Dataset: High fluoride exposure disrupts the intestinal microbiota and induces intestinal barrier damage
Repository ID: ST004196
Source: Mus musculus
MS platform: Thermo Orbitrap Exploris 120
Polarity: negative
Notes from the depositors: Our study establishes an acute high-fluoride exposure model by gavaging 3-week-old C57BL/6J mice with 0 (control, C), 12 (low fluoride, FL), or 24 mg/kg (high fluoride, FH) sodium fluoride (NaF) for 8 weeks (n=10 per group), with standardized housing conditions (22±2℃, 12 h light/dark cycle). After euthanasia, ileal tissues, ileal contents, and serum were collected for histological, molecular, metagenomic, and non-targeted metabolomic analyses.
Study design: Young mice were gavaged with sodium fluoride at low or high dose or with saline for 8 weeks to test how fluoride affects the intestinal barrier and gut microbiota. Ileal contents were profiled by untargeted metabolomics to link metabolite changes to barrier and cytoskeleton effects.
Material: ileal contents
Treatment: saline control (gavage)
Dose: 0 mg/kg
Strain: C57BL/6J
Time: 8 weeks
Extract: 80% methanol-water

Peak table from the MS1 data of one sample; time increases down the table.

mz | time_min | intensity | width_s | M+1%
462.321 | 5.12 | 2.0e6 | 3 | 33
855.597 | 5.12 | 1.9e6 | 4 | 57
547.236 | 5.12 | 1.3e6 | 3 | 41
562.247 | 5.12 | 7.2e5 | 3 | 53
493.316 | 5.13 | 2.7e6 | 3 | 30
873.608 | 5.13 | 2.3e6 | 2 | 62
385.222 | 5.13 | 6.6e5 | 3 | 28
381.173 | 5.13 | 2.1e6 | 17 | -
839.602 | 5.13 | 1.2e6 | 2 | 56
501.298 | 5.13 | 8.7e5 | 2 | 31
921.572 | 5.13 | 7.3e5 | 13 | 62
445.295 | 5.13 | 7.0e5 | 6 | -
427.261 | 5.14 | 3.4e6 | 3 | 33
857.612 | 5.14 | 2.4e6 | 3 | 54
511.326 | 5.14 | 8.5e5 | 3 | 25
539.213 | 5.14 | 8.1e5 | 3 | 42
88.842 | 5.14 | 6.9e5 | 2 | -
492.763 | 5.14 | 6.1e5 | 2 | -
87.065 | 5.14 | 5.1e5 | 2 | -
537.342 | 5.14 | 4.8e5 | 3 | -
511.273 | 5.14 | 2.1e6 | 10 | 36
509.221 | 5.14 | 1.5e6 | 3 | 41
536.337 | 5.14 | 6.9e5 | 3 | -
813.589 | 5.15 | 1.8e6 | 2 | 47
459.272 | 5.15 | 1.3e6 | 3 | 29
387.253 | 5.15 | 1.3e6 | 6 | -
524.232 | 5.15 | 8.2e5 | 7 | -
821.553 | 5.15 | 4.9e5 | 4 | -
421.295 | 5.15 | 2.9e6 | 3 | 29
829.582 | 5.15 | 1.3e6 | 2 | 56
457.273 | 5.15 | 7.8e5 | 2 | 28
624.224 | 5.15 | 5.6e5 | 28 | -
591.135 | 5.15 | 5.5e5 | 3 | 45
416.301 | 5.16 | 1.1e6 | 2 | 24
116.932 | 5.16 | 5.7e5 | 2 | -
781.561 | 5.16 | 3.7e6 | 2 | 50
563.230 | 5.16 | 2.3e6 | 2 | 44
489.194 | 5.16 | 1.5e6 | 2 | 31
871.591 | 5.16 | 1.1e6 | 2 | 58
404.301 | 5.16 | 5.6e5 | 2 | -
509.311 | 5.17 | 8.1e5 | 3 | 25
406.267 | 5.17 | 7.7e5 | 3 | -
481.280 | 5.17 | 5.4e5 | 4 | -
526.303 | 5.17 | 4.9e5 | 16 | -
452.273 | 5.17 | 8.7e5 | 6 | -
382.175 | 5.17 | 6.3e5 | 16 | -
352.158 | 5.17 | 5.1e5 | 10 | -
573.252 | 5.17 | 4.8e5 | 3 | 53
480.278 | 5.18 | 7.1e5 | 12 | -
227.107 | 5.18 | 6.2e5 | 2 | -
473.327 | 5.18 | 1.8e6 | 3 | 36
424.246 | 5.18 | 1.2e6 | 5 | -
520.363 | 5.19 | 5.0e5 | 5 | 34
117.928 | 5.19 | 3.3e6 | 3 | -
479.337 | 5.19 | 1.2e6 | 4 | 30
411.333 | 5.19 | 7.7e5 | 2 | 22
449.327 | 5.20 | 1.2e6 | 3 | 30
453.231 | 5.20 | 5.7e5 | 17 | -
280.622 | 5.20 | 4.5e5 | 26 | -
512.299 | 5.21 | 1.8e6 | 2 | -
461.349 | 5.21 | 7.3e5 | 2 | 31
499.307 | 5.21 | 1.2e6 | 4 | 33
732.097 | 5.21 | 9.6e5 | 7 | -
896.416 | 5.21 | 8.7e5 | 6 | 62
485.290 | 5.22 | 1.8e6 | 3 | 34
505.316 | 5.22 | 5.6e5 | 3 | 32
387.253 | 5.22 | 1.7e6 | 4 | 26
117.928 | 5.23 | 3.1e6 | 4 | -
486.344 | 5.23 | 6.1e5 | 2 | -
653.390 | 5.23 | 5.9e5 | 3 | 44
328.159 | 5.23 | 5.6e5 | 8 | -
733.099 | 5.23 | 4.5e5 | 7 | -
433.259 | 5.23 | 1.9e6 | 5 | -
283.191 | 5.23 | 1.4e6 | 3 | 16
489.194 | 5.23 | 1.1e6 | 3 | -
421.226 | 5.23 | 8.7e5 | 24 | -
482.294 | 5.24 | 1.0e6 | 9 | 35
779.546 | 5.24 | 9.7e5 | 2 | 47
377.269 | 5.24 | 7.8e5 | 2 | 25
495.296 | 5.24 | 7.8e5 | 2 | 27
650.138 | 5.24 | 4.8e5 | 6 | 41
349.165 | 5.24 | 1.0e6 | 3 | 25
539.323 | 5.25 | 1.3e6 | 13 | -
239.128 | 5.25 | 1.2e6 | 3 | 15
442.317 | 5.25 | 1.2e6 | 2 | 28
319.191 | 5.25 | 1.0e6 | 2 | 24
365.196 | 5.25 | 7.9e5 | 2 | 22
522.325 | 5.25 | 7.9e5 | 2 | -
418.306 | 5.25 | 6.8e5 | 2 | 31
116.932 | 5.25 | 4.6e5 | 2 | -
438.262 | 5.26 | 3.0e6 | 3 | 22
807.473 | 5.26 | 5.2e5 | 2 | 40
451.269 | 5.27 | 3.1e6 | 3 | 28
293.178 | 5.27 | 2.3e6 | 29 | -
325.184 | 5.27 | 1.4e6 | 25 | -
400.147 | 5.27 | 9.6e5 | 13 | -
523.328 | 5.27 | 4.7e5 | 3 | -
391.285 | 5.27 | 3.6e6 | 3 | 28
437.349 | 5.27 | 1.8e6 | 2 | 25
410.200 | 5.27 | 8.6e5 | 3 | 34
558.211 | 5.27 | 5.5e5 | 3 | 32
458.286 | 5.28 | 2.0e6 | 3 | 23
194.082 | 5.28 | 2.2e6 | 2 | 14
91.004 | 5.29 | 3.5e6 | 1 | -
388.306 | 5.29 | 3.5e6 | 2 | 25
331.191 | 5.29 | 9.2e5 | 3 | 25
117.928 | 5.29 | 3.0e6 | 2 | -
378.277 | 5.29 | 3.0e6 | 2 | 24
313.238 | 5.29 | 1.4e6 | 3 | 23
483.313 | 5.29 | 1.3e6 | 3 | 33
529.315 | 5.29 | 5.9e5 | 3 | 39
541.283 | 5.30 | 5.1e5 | 22 | -
359.222 | 5.30 | 1.3e6 | 3 | 24
192.928 | 5.30 | 6.6e5 | 17 | -
639.411 | 5.31 | 1.2e6 | 3 | 46
536.337 | 5.31 | 1.1e6 | 3 | 52
91.004 | 5.31 | 3.7e6 | 3 | -
410.176 | 5.31 | 6.6e5 | 15 | -
468.332 | 5.32 | 1.4e6 | 2 | 29
455.246 | 5.32 | 1.7e6 | 15 | 31
401.265 | 5.32 | 9.7e5 | 3 | 23
266.103 | 5.33 | 4.9e5 | 2 | -
300.124 | 5.33 | 9.2e5 | 2 | 24
117.928 | 5.33 | 3.4e6 | 3 | -
439.179 | 5.33 | 9.6e5 | 11 | 29
797.558 | 5.33 | 6.7e5 | 4 | -
552.107 | 5.33 | 5.0e5 | 3 | 34
779.546 | 5.34 | 3.6e6 | 3 | 52
425.245 | 5.34 | 3.6e6 | 4 | 27
311.222 | 5.34 | 3.4e6 | 3 | 16
489.194 | 5.34 | 2.5e6 | 3 | 33
507.205 | 5.34 | 1.3e6 | 5 | 33
457.257 | 5.34 | 1.3e6 | 5 | -
508.169 | 5.34 | 7.2e5 | 4 | 38
537.199 | 5.34 | 7.1e5 | 5 | -
361.238 | 5.34 | 6.9e5 | 2 | 25
538.185 | 5.34 | 1.1e6 | 3 | 55
550.110 | 5.34 | 6.6e5 | 3 | -
239.165 | 5.34 | 4.9e5 | 2 | -
828.538 | 5.35 | 7.6e5 | 3 | 51
527.300 | 5.35 | 1.2e6 | 3 | 32
457.331 | 5.35 | 4.9e5 | 3 | 35
469.295 | 5.35 | 4.6e5 | 3 | 30
445.295 | 5.36 | 7.9e5 | 3 | -
861.588 | 5.36 | 6.7e5 | 2 | 54
571.236 | 5.36 | 4.9e5 | 2 | 52
522.325 | 5.36 | 8.6e5 | 3 | 44
491.301 | 5.36 | 5.3e5 | 3 | 36
492.278 | 5.37 | 8.6e5 | 15 | -
387.253 | 5.37 | 1.2e6 | 3 | 28
498.191 | 5.38 | 2.0e6 | 2 | 32
279.160 | 5.38 | 1.2e6 | 3 | 24
497.294 | 5.38 | 5.5e5 | 21 | -
434.242 | 5.38 | 5.4e5 | 3 | -
433.259 | 5.38 | 7.5e5 | 3 | 29
234.819 | 5.39 | 6.0e5 | 12 | -
495.296 | 5.39 | 6.0e5 | 2 | -
578.326 | 5.39 | 1.9e6 | 2 | 35
249.149 | 5.39 | 1.7e6 | 2 | 17
517.311 | 5.39 | 5.9e5 | 10 | -
449.327 | 5.40 | 2.2e6 | 3 | 36
747.564 | 5.40 | 9.4e5 | 17 | 45
459.147 | 5.40 | 9.0e5 | 2 | 45
495.332 | 5.40 | 2.1e6 | 2 | 33
190.928 | 5.40 | 5.9e5 | 12 | -
549.252 | 5.40 | 5.1e5 | 3 | 44
316.778 | 5.40 | 5.0e5 | 13 | 35
339.166 | 5.40 | 1.0e6 | 2 | 17
367.212 | 5.41 | 5.5e5 | 2 | 29
309.207 | 5.41 | 8.7e5 | 3 | 25
564.330 | 5.41 | 5.7e5 | 2 | 40
543.299 | 5.41 | 5.0e5 | 9 | -
469.295 | 5.42 | 2.0e6 | 3 | 33
444.332 | 5.42 | 1.5e6 | 2 | 24
442.291 | 5.42 | 7.6e5 | 3 | 30
536.337 | 5.42 | 7.4e5 | 5 | -
285.207 | 5.42 | 1.6e6 | 2 | 19
790.619 | 5.42 | 4.8e5 | 2 | -
660.364 | 5.42 | 4.6e5 | 3 | 39
483.289 | 5.43 | 1.5e6 | 3 | 36
861.589 | 5.43 | 9.9e5 | 2 | 58
526.314 | 5.43 | 8.8e5 | 4 | -
401.219 | 5.43 | 7.5e5 | 9 | -
830.554 | 5.43 | 6.7e5 | 2 | 53
569.221 | 5.43 | 6.0e5 | 2 | 47
577.364 | 5.43 | 5.0e5 | 3 | 43
479.301 | 5.43 | 2.5e6 | 3 | 27
547.236 | 5.43 | 1.9e6 | 3 | 45
819.553 | 5.43 | 1.5e6 | 3 | 60
520.302 | 5.43 | 8.2e5 | 4 | -
427.261 | 5.44 | 2.9e6 | 3 | 27
509.220 | 5.44 | 2.8e6 | 3 | 35
524.277 | 5.44 | 2.2e6 | 3 | 29
799.571 | 5.44 | 1.9e6 | 3 | 54
907.595 | 5.44 | 1.0e6 | 3 | 58
489.215 | 5.44 | 1.0e6 | 2 | 26
825.587 | 5.44 | 8.8e5 | 2 | 59
837.586 | 5.44 | 5.1e5 | 2 | 56
218.852 | 5.44 | 4.8e5 | 27 | -
511.187 | 5.44 | 4.5e5 | 4 | -
